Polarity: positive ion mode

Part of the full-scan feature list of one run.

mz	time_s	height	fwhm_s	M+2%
288.204	72	5.6e3	4	-
291.048	72	4.3e3	8	-
239.139	73	1.1e4	8	-
220.026	73	4.8e3	3	-
236.999	73	3.7e3	3	-
255.010	74	3.4e3	13	-
145.001	74	3.4e3	5	-
203.034	75	5.9e3	12	-
269.089	75	3.2e3	5	-
129.979	75	4.0e3	11	-
130.017	76	3.4e3	4	-
165.048	76	8.3e3	37	-
268.103	76	3.9e3	4	-
255.945	77	6.8e3	12	-
203.081	77	7.8e3	2	-
195.965	77	6.8e3	50	-
218.145	78	1.5e4	7	-
162.007	78	3.9e3	14	-
145.002	78	3.4e3	2	-
126.990	78	3.6e3	5	-
246.135	79	1.5e4	9	-
264.144	79	6.0e3	15	-
272.936	79	3.7e3	6	-
357.077	79	3.3e3	45	-
257.979	79	5.3e3	4	-
236.995	80	4.2e3	3	-
162.078	81	5.1e3	3	-
111.010	81	4.4e3	51	-
151.035	81	4.5e3	24	-
279.092	82	6.5e3	8	-
113.524	82	3.6e3	4	-
244.050	82	8.9e3	3	-
185.018	82	8.5e3	4	-
231.017	82	5.6e3	2	-
314.968	82	3.2e3	4	-
169.046	82	3.7e3	44	-
102.014	82	3.5e3	4	-
239.104	83	4.7e3	3	-
255.010	83	3.4e3	7	-
253.095	84	4.1e3	5	-
